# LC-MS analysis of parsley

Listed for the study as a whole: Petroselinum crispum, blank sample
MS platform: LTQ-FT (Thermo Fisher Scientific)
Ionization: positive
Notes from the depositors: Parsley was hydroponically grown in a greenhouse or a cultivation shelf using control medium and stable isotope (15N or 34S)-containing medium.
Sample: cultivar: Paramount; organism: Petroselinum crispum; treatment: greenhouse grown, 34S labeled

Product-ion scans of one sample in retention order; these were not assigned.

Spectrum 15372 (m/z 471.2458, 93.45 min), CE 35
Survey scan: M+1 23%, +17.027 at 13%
over 15%: 430.0553 / 217.9376. up to 15%: 176.9232 / 447.4009 / 453.1901 / 384.3330 / 446.2055.

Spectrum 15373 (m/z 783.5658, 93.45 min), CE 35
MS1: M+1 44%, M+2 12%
over 15%: 766.5096 / 622.4545 / 598.1876 / 725.6946 / 428.1299 / 541.3861 / 604.3483 / 396.3260 / 617.4336 / 339.0031 / 742.1909 / 723.4479 / 515.3976 / 748.1434 / 433.0986 / 738.4722 / 659.6129 / 295.1577 / 600.4702 / 714.6588 / 456.4844 / 775.1920. up to 15%: 431.2903 / 610.5663 / 341.0656 / 447.5484 / 382.1305 / 710.4470.

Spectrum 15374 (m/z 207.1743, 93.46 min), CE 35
over 15%: 189.1458 / 122.9709 / 133.0063 / 151.0763 / 147.0797. up to 15%: 149.0783 / 161.0457 / 118.9714 / 165.1295 / 94.9181 / 106.9698 / 109.0035 / 82.9772 / 145.0437 / 105.0277.

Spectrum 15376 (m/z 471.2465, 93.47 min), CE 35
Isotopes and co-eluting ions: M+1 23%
over 15%: 429.9977 / 218.0118. up to 15%: 176.9019 / 447.7813 / 384.1642 / 447.1057 / 453.3860 / 452.7387 / 446.2494.

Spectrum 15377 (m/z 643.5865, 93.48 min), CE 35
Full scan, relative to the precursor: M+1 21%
over 15%: 625.3769 / 537.1058 / 538.0723 / 614.6548 / 381.0063 / 598.0009 / 588.5960 / 601.7808 / 633.6844 / 335.0812 / 511.2357 / 413.1928 / 555.3763 / 409.0203 / 590.8433 / 269.1489 / 422.9448 / 585.7272 / 497.2092 / 607.0755 / 509.5160 / 451.3366 / 322.9489 / 616.8452 / 310.3848 / 362.3603 / 210.9645 / 513.1644.

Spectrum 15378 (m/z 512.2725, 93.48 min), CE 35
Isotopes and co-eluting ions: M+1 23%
over 15%: 495.3834 / 421.2440 / 464.2022 / 472.0515 / 469.0681 / 355.3713 / 311.3293 / 252.8304 / 415.2455 / 223.1552 / 459.5286 / 365.3369 / 341.3038 / 251.2049 / 465.9824 / 457.4300 / 399.2044 / 454.9963. up to 15%: 439.0246 / 371.1876 / 400.0003 / 189.1188 / 453.2698 / 447.2460 / 308.1841 / 448.9618 / 404.9734 / 347.3168.

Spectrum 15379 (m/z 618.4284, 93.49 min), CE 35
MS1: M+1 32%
over 15%: 600.3983 / 582.3781 / 414.3765 / 234.0332 / 457.5093 / 233.0338 / 255.2972 / 224.9008 / 297.9618 / 283.2360 / 560.5811 / 295.3161 / 285.0735 / 309.2729 / 327.1927 / 378.3052 / 359.3340 / 567.5994 / 237.0550 / 347.3481 / 424.1967. up to 15%: 405.3398 / 421.3210 / 526.5230 / 535.4059 / 537.2299 / 238.2365 / 294.2321.

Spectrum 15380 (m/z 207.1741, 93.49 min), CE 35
over 15%: 189.0762 / 123.0034 / 133.0210 / 151.0072. up to 15%: 147.0833 / 149.0214 / 161.0722 / 119.0761 / 94.9958 / 144.9862 / 165.0319 / 82.9766 / 137.1242 / 107.0396 / 104.9246.

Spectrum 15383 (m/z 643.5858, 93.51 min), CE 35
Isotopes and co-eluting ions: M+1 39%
over 15%: 625.2350 / 553.3051 / 513.1660 / 472.9930 / 607.1187 / 447.3710 / 589.5596 / 597.5449. up to 15%: 361.3022 / 555.3682 / 333.3949 / 340.8997 / 511.3902 / 427.2549 / 575.2261 / 485.1565 / 339.3503 / 413.3959 / 549.0855 / 571.5965 / 240.2029 / 544.3910 / 566.7290 / 465.0767 / 323.3152 / 411.4528 / 480.9007 / 601.7263.

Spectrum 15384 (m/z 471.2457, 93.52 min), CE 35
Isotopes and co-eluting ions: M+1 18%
over 15%: 430.0944 / 217.8478. up to 15%: 453.3859 / 176.9283 / 447.2839.

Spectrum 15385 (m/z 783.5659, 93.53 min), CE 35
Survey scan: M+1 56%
over 15%: 766.4693 / 622.4771 / 661.4540 / 521.4133 / 612.3885 / 514.1590 / 635.3834 / 684.4740 / 560.3149 / 503.2288 / 594.2598 / 489.3290 / 604.3282 / 614.8514. up to 15%: 737.2646 / 311.2346 / 564.5607 / 410.0153 / 442.1420 / 598.2864 / 307.3012 / 581.5145 / 419.3732 / 309.0406 / 724.7056 / 747.8364 / 626.7429 / 599.2756.

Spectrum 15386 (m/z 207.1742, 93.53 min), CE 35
over 15%: 189.1039 / 123.0351 / 132.9887 / 151.0307. up to 15%: 147.0540 / 160.9888 / 149.1406 / 119.0320 / 95.0192 / 145.0478 / 165.1179 / 109.0487 / 135.1341 / 105.0677 / 82.9678 / 137.1021.

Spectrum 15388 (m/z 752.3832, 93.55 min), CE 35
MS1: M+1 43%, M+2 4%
over 15%: 590.2856 / 572.3395.

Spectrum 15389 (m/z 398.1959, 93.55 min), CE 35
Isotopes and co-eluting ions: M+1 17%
over 15%: 380.0800 / 381.1726 / 221.0963. up to 15%: 247.1034 / 336.4140 / 135.1774 / 193.0195 / 242.2934 / 282.9571 / 270.0154 / 290.7944 / 320.2909 / 210.0293 / 298.9879 / 183.9734 / 352.1506 / 356.0331 / 228.2182 / 335.2571 / 354.6503 / 214.2142.

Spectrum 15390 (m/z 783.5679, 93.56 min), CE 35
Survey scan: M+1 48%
over 15%: 622.4077 / 747.7246 / 766.3218 / 404.3594 / 676.4203 / 723.7380 / 499.1941 / 339.4106 / 703.5575 / 712.0922 / 746.3453 / 465.3829 / 522.2220 / 738.4155 / 754.5692 / 633.3072 / 748.6770 / 637.3022 / 477.0649 / 281.1105 / 313.1271 / 510.6586 / 716.9572 / 569.3830 / 643.6447 / 321.9620 / 588.6912 / 293.3341.

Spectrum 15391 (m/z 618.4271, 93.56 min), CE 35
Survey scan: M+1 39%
over 15%: 600.3503 / 582.2344 / 489.9918 / 225.1187 / 576.8595 / 567.2477 / 583.0436 / 366.9532 / 526.1197 / 327.1784. up to 15%: 529.0314 / 312.6998 / 482.2810 / 311.2188 / 325.2405 / 555.1352 / 333.3612 / 360.3388 / 195.1327 / 573.3068 / 523.3403 / 363.7744 / 222.0312 / 198.1754 / 274.9565 / 233.1325 / 453.1038 / 210.9853.

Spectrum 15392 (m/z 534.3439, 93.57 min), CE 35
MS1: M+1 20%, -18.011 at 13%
over 15%: 517.3380 / 284.2820 / 516.3000 / 346.0397 / 232.9961 / 338.3962 / 462.8663 / 450.4176 / 219.0570 / 321.3251 / 309.1202 / 296.3686 / 502.2618 / 465.5478 / 519.4595 / 371.2282 / 279.8904 / 476.5565 / 165.1371 / 418.4319 / 239.1443 / 464.2170 / 403.1364 / 370.0388 / 251.2010 / 327.2996 / 474.3690 / 506.1412.

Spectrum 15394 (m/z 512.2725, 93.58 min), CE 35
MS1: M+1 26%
over 15%: 495.3404 / 469.8528 / 493.8463 / 223.0028 / 462.7990 / 408.1642 / 480.3571 / 448.8071 / 421.0598 / 424.1754 / 252.0357 / 404.2509 / 341.1813 / 339.3873 / 476.8702 / 227.1535 / 358.2215 / 406.2087 / 476.0851 / 505.3212 / 399.0342. up to 15%: 463.4951 / 312.8542 / 467.1147 / 229.2284 / 186.0550 / 279.8435 / 453.8151.

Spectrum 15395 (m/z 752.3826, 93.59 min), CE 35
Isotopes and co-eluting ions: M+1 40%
over 15%: 590.2932 / 572.3815.

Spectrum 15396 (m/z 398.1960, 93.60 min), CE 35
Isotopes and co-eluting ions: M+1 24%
over 15%: 380.2588 / 135.1325 / 247.1145 / 381.2556 / 362.2902 / 132.9170 / 198.0692 / 379.4279 / 285.0655 / 352.1866. up to 15%: 367.3952 / 353.1583 / 370.0004 / 356.1398 / 287.1555 / 280.0601 / 149.0733 / 363.0099 / 357.3278 / 209.1361 / 336.2498 / 274.2685 / 228.8192 / 112.9391 / 340.1298 / 163.9139 / 170.8747 / 252.2858.

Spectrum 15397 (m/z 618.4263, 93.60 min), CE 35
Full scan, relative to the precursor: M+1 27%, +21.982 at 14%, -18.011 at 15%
over 15%: 600.4935 / 582.3985 / 572.0698 / 233.1191 / 364.3468 / 583.1943 / 361.2805. up to 15%: 207.2477 / 365.3700 / 476.3396 / 322.2820 / 225.1023 / 313.8819 / 526.3970 / 490.2966 / 402.8295 / 347.1595 / 424.1752 / 334.1860 / 247.3099 / 221.1016 / 432.3128 / 280.9592 / 414.2098 / 273.1244 / 601.5248 / 508.2843 / 360.2224.

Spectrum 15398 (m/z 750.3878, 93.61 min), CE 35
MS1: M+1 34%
over 15%: 588.2450 / 570.3825.

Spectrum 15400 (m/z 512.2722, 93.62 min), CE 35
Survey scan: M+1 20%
over 15%: 365.1088 / 406.2938 / 430.9077 / 275.1965 / 324.2026 / 358.2995 / 302.2618 / 422.1400 / 392.7789 / 368.2266 / 335.3002 / 351.1628 / 493.2755 / 233.0967 / 371.4121 / 207.9663 / 466.2193 / 494.2366 / 193.9619 / 238.8430 / 288.9896 / 293.1592 / 336.2382 / 414.4036 / 487.8318 / 389.2671 / 463.3048 / 424.2721.

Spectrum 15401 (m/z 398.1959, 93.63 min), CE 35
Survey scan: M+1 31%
over 15%: 381.2284 / 380.3729 / 247.1697 / 135.0757 / 202.1778 / 213.8514 / 312.2102 / 308.8061 / 367.2334 / 356.9446. up to 15%: 295.9744 / 370.3530 / 310.2276 / 355.3981 / 334.3503 / 225.8858 / 385.6895 / 331.1411 / 322.3738 / 177.1261 / 300.1356 / 252.9917 / 383.2781 / 314.3616 / 352.1606 / 270.0780 / 240.2105 / 357.9070.

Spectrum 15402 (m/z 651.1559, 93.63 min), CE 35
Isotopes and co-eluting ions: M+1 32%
over 15%: 271.0553 / 519.0922. up to 15%: 565.0641 / 632.6252.

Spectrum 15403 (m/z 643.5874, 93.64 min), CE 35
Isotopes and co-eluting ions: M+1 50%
over 15%: 626.3038 / 459.0966 / 627.2983 / 608.2742 / 503.5155 / 542.1855 / 357.0011. up to 15%: 609.2493 / 554.1315 / 534.2524 / 386.2360 / 607.2829 / 353.1910 / 484.2247 / 559.8890 / 349.1755 / 597.9045 / 618.8782 / 612.4020 / 287.1239 / 601.5850 / 469.0743 / 370.7859 / 377.2372 / 411.2128 / 523.0884 / 344.9908 / 491.8423.

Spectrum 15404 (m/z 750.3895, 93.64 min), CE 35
over 15%: 588.2922 / 570.4479.

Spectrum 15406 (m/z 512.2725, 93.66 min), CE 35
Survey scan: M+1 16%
over 15%: 494.5142 / 495.3325 / 448.8396 / 466.4385 / 388.4606 / 479.5387 / 254.9129 / 229.1948 / 484.4691 / 235.7884 / 492.2164 / 349.3429 / 476.8386 / 169.1579. up to 15%: 412.2762 / 244.9675 / 493.7108 / 269.2925 / 222.9485 / 385.3450 / 368.3217 / 450.2145 / 395.2405 / 470.2363 / 468.3143 / 431.3348 / 480.9411 / 191.2187.

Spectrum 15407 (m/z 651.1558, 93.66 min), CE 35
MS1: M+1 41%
over 15%: 271.1263 / 519.1047. up to 15%: 433.1141 / 565.1708.

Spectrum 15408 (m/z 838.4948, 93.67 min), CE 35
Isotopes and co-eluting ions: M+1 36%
over 15%: 641.2491 / 785.4140 / 778.7636 / 820.8879 / 816.1268 / 725.4598 / 803.1912 / 473.4003 / 733.5195 / 283.1999 / 676.6964 / 313.3698 / 750.3376 / 596.3476 / 802.1661 / 359.2457 / 674.8356 / 734.4868. up to 15%: 698.7792 / 744.4594 / 391.3996 / 778.0693 / 544.0844 / 522.1687 / 792.3309 / 571.4024 / 319.9847 / 743.2162.

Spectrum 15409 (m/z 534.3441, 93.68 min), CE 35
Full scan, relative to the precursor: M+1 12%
over 15%: 516.3570 / 296.3605 / 517.2092 / 268.1241 / 452.3201 / 474.3025 / 498.3187 / 307.2451 / 195.2316 / 519.0020 / 507.3633 / 239.2079 / 499.4466 / 515.3883 / 310.1860 / 309.2302. up to 15%: 403.4769 / 271.2634 / 418.3145 / 405.2202 / 193.7964 / 151.0048 / 175.0513 / 485.5479 / 501.5424 / 491.7553 / 453.1010 / 385.3550.

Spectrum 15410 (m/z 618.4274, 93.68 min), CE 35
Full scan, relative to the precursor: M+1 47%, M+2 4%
over 15%: 583.3903 / 601.2474 / 232.7626 / 298.8237 / 222.1286 / 568.7861 / 545.4133 / 337.3931 / 356.3345 / 270.2443 / 277.2154 / 363.9642 / 248.0839 / 384.3792. up to 15%: 499.3781 / 565.6638 / 405.3442 / 255.3027 / 430.4858 / 383.1296 / 393.3517 / 283.0557 / 401.1106 / 464.2557 / 237.0772 / 247.2538 / 220.9039 / 578.3203.

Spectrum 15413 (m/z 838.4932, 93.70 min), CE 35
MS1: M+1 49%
over 15%: 640.9755 / 641.6110 / 814.9643 / 777.9830 / 511.1210 / 732.8925 / 492.0967 / 797.7412 / 637.7763 / 835.0837 / 749.8777 / 344.3181 / 770.9747 / 569.6736 / 661.5587 / 801.1360 / 803.3374 / 700.6757 / 634.2915 / 780.8442 / 797.0607 / 609.3546 / 599.4223 / 792.7264 / 821.1649 / 328.1243.

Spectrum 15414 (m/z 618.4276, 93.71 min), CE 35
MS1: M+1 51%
over 15%: 583.3282 / 601.3123 / 415.2918 / 440.3973 / 568.4493 / 255.1475 / 559.4413 / 233.0169 / 349.1906 / 491.0350 / 383.2729. up to 15%: 561.5161 / 310.1990 / 429.3198 / 384.4172 / 299.1967 / 285.1320 / 323.1895 / 305.3306 / 478.2178 / 411.3131 / 573.1369 / 366.2359 / 238.9268 / 410.3151 / 275.2975 / 300.1957 / 193.0486.

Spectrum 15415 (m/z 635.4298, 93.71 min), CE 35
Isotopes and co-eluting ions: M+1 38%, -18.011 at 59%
over 15%: 617.2595 / 589.4189 / 573.9405 / 503.2253 / 579.4095 / 499.4210 / 577.2516 / 626.0980 / 607.4360 / 318.0197 / 222.8692 / 463.5018 / 369.4472 / 599.5092 / 555.5330 / 547.3268. up to 15%: 220.9771 / 389.2164 / 427.3553 / 536.7329 / 530.2546 / 277.2640 / 287.2265 / 494.3212 / 524.9858 / 423.3933 / 413.4245 / 407.4489.

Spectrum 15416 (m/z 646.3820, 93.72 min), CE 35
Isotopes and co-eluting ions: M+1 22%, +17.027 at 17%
over 15%: 629.1732. up to 15%: 557.1766.

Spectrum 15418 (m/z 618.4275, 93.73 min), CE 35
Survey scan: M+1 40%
over 15%: 583.3468 / 601.3259 / 568.3610 / 221.2553 / 412.4420 / 491.4082. up to 15%: 255.1750 / 335.2319 / 211.1694 / 233.1011 / 415.3544 / 573.0686 / 323.3181 / 561.4250 / 327.2560 / 313.2559 / 346.2103 / 259.2164 / 543.4933 / 223.1902 / 274.2115 / 361.1297 / 225.2206 / 197.0171 / 419.3781 / 308.0727 / 457.7228 / 208.0373.

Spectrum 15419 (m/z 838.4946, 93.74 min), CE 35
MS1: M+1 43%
over 15%: 785.3580 / 641.3715 / 803.1966 / 661.3237 / 800.3553 / 792.0948 / 634.1621 / 748.9373 / 774.6533 / 798.5513 / 454.2553 / 820.3596. up to 15%: 571.5203 / 670.3515 / 667.2753 / 810.6964 / 631.3218 / 568.4370 / 809.8760 / 638.3044 / 740.6232 / 675.8646 / 371.4290 / 555.7795 / 553.1911 / 791.3788 / 613.9868 / 642.1704.

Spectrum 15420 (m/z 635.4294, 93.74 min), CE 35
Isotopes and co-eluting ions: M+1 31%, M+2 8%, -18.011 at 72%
over 15%: 617.4534 / 618.1619 / 589.1132 / 561.2495 / 503.3452 / 600.9288 / 577.4833 / 591.3218 / 616.7993. up to 15%: 575.5306 / 508.1862 / 599.5073 / 379.0764 / 533.5388 / 472.1512 / 271.2365 / 619.7310 / 447.8821 / 181.0226 / 367.1243 / 493.3472 / 397.2200 / 574.8706 / 355.1326 / 409.2687 / 399.2429 / 581.4468 / 332.9916.

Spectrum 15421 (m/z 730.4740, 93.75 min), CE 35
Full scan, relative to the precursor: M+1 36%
over 15%: 677.5281 / 533.3220 / 501.3486 / 694.9557 / 712.1880 / 663.3506 / 307.1174 / 483.3087. up to 15%: 715.2379 / 428.0804 / 445.2408 / 644.9975 / 713.4581 / 596.0994 / 480.4308 / 457.4628 / 612.5792 / 380.2111 / 617.5696 / 698.9517 / 627.1756 / 512.2767 / 397.1865 / 684.4683 / 508.6894 / 382.1880 / 576.6395 / 672.9966.

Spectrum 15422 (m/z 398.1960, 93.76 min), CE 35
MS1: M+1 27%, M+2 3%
over 15%: 381.0848 / 353.3144 / 331.3988. up to 15%: 382.2953 / 371.1942 / 342.8148 / 232.8212 / 293.1310 / 148.9501 / 183.1304 / 177.0071 / 337.3755 / 193.1347 / 269.1591 / 221.0581 / 341.3969 / 255.1266 / 267.0320 / 241.0219 / 357.3514.

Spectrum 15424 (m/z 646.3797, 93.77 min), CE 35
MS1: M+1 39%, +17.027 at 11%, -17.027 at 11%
over 15%: 629.1763. up to 15%: 557.1381.

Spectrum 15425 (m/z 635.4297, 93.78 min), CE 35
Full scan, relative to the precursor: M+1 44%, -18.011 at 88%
over 15%: 617.3557 / 618.3923 / 589.1565 / 616.6976 / 421.3068 / 612.4714 / 320.2378 / 375.7866 / 575.3827 / 384.9031 / 428.1688 / 349.4154 / 577.6605 / 455.2697 / 369.2715 / 523.4125 / 337.0289 / 502.7622. up to 15%: 540.6089 / 490.3201 / 537.5757 / 479.5349 / 501.4658 / 340.3575 / 473.0870 / 468.1818 / 494.7803 / 598.8954.

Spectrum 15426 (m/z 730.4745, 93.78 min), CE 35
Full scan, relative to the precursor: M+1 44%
over 15%: 677.4860 / 533.2380 / 501.3179 / 712.4515 / 694.7653 / 645.2894 / 663.3732 / 445.2827. up to 15%: 680.3879 / 597.9005 / 483.4722 / 670.7731 / 686.2942 / 671.7866 / 515.4133 / 600.5322 / 662.6176 / 409.0568 / 547.0800 / 551.3951 / 692.7656 / 251.2308.

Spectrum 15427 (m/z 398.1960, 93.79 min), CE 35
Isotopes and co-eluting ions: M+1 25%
over 15%: 381.1047 / 148.9797 / 325.3781. up to 15%: 311.2675 / 195.0149 / 299.2421 / 254.9274 / 249.2406 / 136.0704 / 305.3296 / 209.2672 / 159.1532 / 363.3593 / 357.8211 / 307.2200 / 264.9644 / 181.0275 / 193.1166 / 279.2169 / 341.2700 / 257.8309 / 335.1895 / 251.2852 / 310.2458 / 367.3351 / 167.0854.

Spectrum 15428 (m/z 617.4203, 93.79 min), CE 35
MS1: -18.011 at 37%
over 15%: 599.3941 / 431.2697. up to 15%: 581.5004 / 377.3115 / 559.3310 / 367.3763 / 571.3730 / 233.0070 / 355.1221 / 285.3145 / 541.8220 / 391.3620 / 325.1451 / 457.1193 / 395.3554 / 271.0432 / 273.2535 / 539.5844 / 525.5515 / 263.2973 / 287.1903 / 220.8820 / 345.2011 / 224.9984 / 485.5687 / 369.1663 / 337.1884 / 523.4608.

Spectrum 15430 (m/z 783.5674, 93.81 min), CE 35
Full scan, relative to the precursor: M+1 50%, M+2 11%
over 15%: 765.5652 / 403.3837 / 633.1840 / 521.6722 / 607.3353 / 371.1493 / 525.1700 / 617.2921 / 753.4272 / 766.2011 / 503.5110 / 440.2708 / 583.2516 / 385.0611 / 664.4595 / 593.2429 / 310.6986 / 523.6491 / 553.5240 / 616.6043 / 736.5540 / 533.4371 / 487.0101 / 656.2816 / 577.4816 / 575.1836 / 501.2767 / 417.3040.

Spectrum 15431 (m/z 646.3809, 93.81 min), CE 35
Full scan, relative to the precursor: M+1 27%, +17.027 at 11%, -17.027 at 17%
over 15%: 629.2166. up to 15%: 557.1074.

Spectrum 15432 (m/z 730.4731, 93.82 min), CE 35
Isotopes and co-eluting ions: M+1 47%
over 15%: 677.4245 / 533.3218 / 694.8253 / 501.4100 / 663.0782. up to 15%: 627.2711 / 445.3591 / 713.3621 / 645.7147 / 712.4250 / 519.2365 / 451.3420 / 483.3614 / 649.9697 / 514.4763 / 409.2566 / 481.3811 / 599.0627 / 423.2598.

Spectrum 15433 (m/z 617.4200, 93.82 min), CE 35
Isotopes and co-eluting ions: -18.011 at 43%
over 15%: 599.4111 / 581.4960 / 431.4876. up to 15%: 559.3364 / 377.2794 / 209.1433 / 375.3354 / 413.4957 / 353.3642 / 557.3294 / 573.6357 / 608.1937 / 331.3508 / 497.7835 / 437.4450 / 379.4562 / 180.9301 / 271.0781 / 259.2128 / 435.3404 / 317.2526 / 387.3480 / 541.5205 / 303.2065 / 237.1582 / 371.1552 / 523.5085 / 493.5511.

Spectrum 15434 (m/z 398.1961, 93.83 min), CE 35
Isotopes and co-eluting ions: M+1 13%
over 15%: 381.4306 / 149.0282 / 353.2307. up to 15%: 135.1108 / 325.3331 / 283.3063 / 311.3075 / 368.2522 / 313.0499 / 367.3244 / 271.2932 / 339.3911 / 209.0926 / 167.1138 / 364.3681 / 363.1988 / 267.2807 / 241.1101 / 247.7811 / 223.0033 / 380.2661 / 214.7746 / 354.9151 / 351.2449 / 230.9589 / 371.3171 / 225.0800 / 151.0952.
